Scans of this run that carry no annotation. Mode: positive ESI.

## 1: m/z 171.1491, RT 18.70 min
strong (>30%): 72.0453 89.0717 171.1496
medium (5-30%): 83.0863

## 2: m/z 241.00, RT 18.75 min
strong (>30%): 241.0038
medium (5-30%): 60.0455 213.9929 223.9776 232.0037
weak (<5%): 103.8693

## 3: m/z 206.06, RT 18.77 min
strong (>30%): 116.0532 146.9820 149.0237
medium (5-30%): 57.0710 78.8910 142.0354 150.0271

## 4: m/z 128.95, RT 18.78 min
strong (>30%): 62.9828 128.9539
weak (<5%): 53.0563 55.0551 111.1248

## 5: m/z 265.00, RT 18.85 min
strong (>30%): 223.9776 241.9878 265.0038
medium (5-30%): 256.0038

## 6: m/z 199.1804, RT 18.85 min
strong (>30%): 74.0973 100.0764 199.1808
medium (5-30%): 69.0708 111.1172
weak (<5%): 175.9858

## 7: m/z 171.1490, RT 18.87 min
strong (>30%): 72.0454 89.0717 171.1496
medium (5-30%): 83.0863

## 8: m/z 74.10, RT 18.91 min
strong (>30%): 74.0973
weak (<5%): 50.0482 53.5499 55.3505

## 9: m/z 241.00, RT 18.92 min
strong (>30%): 241.0036
medium (5-30%): 213.9937 223.9773 232.0040
weak (<5%): 50.9986

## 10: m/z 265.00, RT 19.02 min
strong (>30%): 223.9776 241.9882
medium (5-30%): 256.0044

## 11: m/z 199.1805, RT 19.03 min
strong (>30%): 74.0974 100.0764 199.1812
medium (5-30%): 69.0708 111.1176 175.9862
weak (<5%): 83.0865

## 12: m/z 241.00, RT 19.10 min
strong (>30%): 241.0038
medium (5-30%): 116.0836 213.9932 223.9775 232.0027
weak (<5%): 69.8828 103.9563

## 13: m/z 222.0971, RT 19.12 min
strong (>30%): 176.0922 222.0976
medium (5-30%): 71.0508 98.9758 104.9527 120.0661 128.9937 158.0818 186.0758

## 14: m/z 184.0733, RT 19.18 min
strong (>30%): 86.0972 184.0738
medium (5-30%): 60.0818 125.0003

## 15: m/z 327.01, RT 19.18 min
strong (>30%): 98.9848 174.9928
medium (5-30%): 251.0010

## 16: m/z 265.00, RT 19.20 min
strong (>30%): 223.9775 241.9881
medium (5-30%): 256.0029

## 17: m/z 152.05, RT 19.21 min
strong (>30%): 59.0740 152.0476
medium (5-30%): 58.0662
weak (<5%): 70.0660

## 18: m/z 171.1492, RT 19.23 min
strong (>30%): 72.0454 89.0718 171.1496
medium (5-30%): 83.0864

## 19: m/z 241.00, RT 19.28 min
strong (>30%): 241.0039
medium (5-30%): 213.9928 223.9783 232.0033
weak (<5%): 55.0114 60.0454 79.9259 116.0027 202.7611

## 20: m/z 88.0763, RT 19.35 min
strong (>30%): 70.0661 88.0765
medium (5-30%): 72.0454 72.0818

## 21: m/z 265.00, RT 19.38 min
strong (>30%): 241.9881 265.0038
medium (5-30%): 223.9769 256.0036

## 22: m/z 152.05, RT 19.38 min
strong (>30%): 152.0478
medium (5-30%): 58.0662 59.0740
weak (<5%): 50.0414 146.1774

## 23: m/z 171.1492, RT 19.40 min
strong (>30%): 72.0454 89.0718 171.1497
medium (5-30%): 83.0864

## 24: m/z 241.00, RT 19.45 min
strong (>30%): 213.9929 223.9774 232.0037
medium (5-30%): 63.0953 133.1258 204.8265

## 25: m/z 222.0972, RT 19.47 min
strong (>30%): 176.0923 222.0977
medium (5-30%): 98.9763 103.0398 116.9861 120.0658 158.0127 158.0811 186.0762 196.1075

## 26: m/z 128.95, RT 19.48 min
strong (>30%): 62.9828 128.9540
weak (<5%): 55.0553 100.0083

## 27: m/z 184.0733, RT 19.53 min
strong (>30%): 86.0973 184.0740
medium (5-30%): 60.0819 125.0002

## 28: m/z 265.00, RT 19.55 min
strong (>30%): 223.9773 241.9879 265.0040
medium (5-30%): 256.0031

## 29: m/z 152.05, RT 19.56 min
strong (>30%): 152.0476
medium (5-30%): 58.0662 59.0740
weak (<5%): 83.8755 97.1037

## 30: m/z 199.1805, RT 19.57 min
strong (>30%): 74.0974 199.1809
medium (5-30%): 69.0708 100.0763 111.1176 175.9854

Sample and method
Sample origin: Burkholderia_sp
MS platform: Q Exactive
Preparation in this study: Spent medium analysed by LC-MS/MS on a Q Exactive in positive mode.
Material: spent medium
Strain: URHA0054
Treatment: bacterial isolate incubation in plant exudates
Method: Q Exactive, positive mode, LC-MS/MS
Data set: Avena isolates exudates uptake
Tags: Avena, isolates, exudates, uptake
